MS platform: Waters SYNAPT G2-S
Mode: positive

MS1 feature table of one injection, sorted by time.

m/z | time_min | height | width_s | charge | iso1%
124.956 | 5.32 | 4.3e2 | 145 | - | -
237.935 | 5.32 | 3.9e2 | 52 | - | -
307.859 | 5.32 | 3.1e2 | 84 | - | -
407.130 | 5.39 | 1.7e3 | 21 | - | -
281.117 | 5.39 | 1.7e3 | 16 | - | -
299.127 | 5.39 | 1.1e3 | 16 | - | -
331.207 | 5.39 | 6.7e2 | 28 | - | -
316.212 | 5.39 | 5.1e2 | 39 | - | -
201.889 | 5.39 | 2.8e2 | 31 | - | -
179.069 | 5.39 | 2.8e2 | 31 | - | -
169.101 | 5.39 | 2.3e2 | 28 | - | -
175.075 | 5.45 | 1.8e3 | 31 | - | -
203.106 | 5.45 | 1.8e3 | 16 | - | -
115.054 | 5.45 | 1.3e3 | 16 | - | -
214.986 | 5.45 | 2.2e2 | 16 | - | -
209.081 | 5.45 | 1.9e2 | 24 | - | -
405.115 | 5.53 | 7.2e2 | 36 | - | -
103.956 | 5.53 | 4.4e2 | 36 | - | -
199.180 | 5.53 | 4.0e2 | 89 | - | -
140.995 | 5.53 | 2.5e2 | 28 | - | -
477.170 | 5.59 | 8.2e2 | 24 | - | -
192.948 | 5.59 | 6.3e2 | 92 | - | -
114.971 | 5.65 | 8.0e2 | 173 | - | -
499.211 | 5.65 | 5.2e2 | 25 | - | -
101.940 | 5.65 | 4.0e2 | 128 | - | -
137.964 | 5.65 | 3.4e2 | 39 | - | -
295.152 | 5.72 | 1.8e3 | 20 | - | -
166.085 | 5.72 | 6.5e2 | 81 | - | -
232.986 | 5.72 | 4.3e2 | 20 | - | -
201.129 | 5.78 | 1.1e3 | 62 | - | -
167.071 | 5.78 | 7.8e2 | 32 | - | -
223.133 | 5.78 | 6.8e2 | 28 | - | -
282.221 | 5.86 | 4.5e2 | 28 | - | -
157.101 | 5.92 | 1.9e3 | 20 | - | -
128.062 | 5.92 | 1.7e3 | 66 | - | -
197.132 | 5.92 | 1.7e3 | 20 | - | -
117.070 | 5.92 | 1.7e3 | 57 | - | -
183.117 | 5.92 | 1.4e3 | 37 | - | -
163.075 | 5.92 | 1.1e3 | 28 | - | -
236.167 | 5.92 | 8.6e2 | 40 | - | -
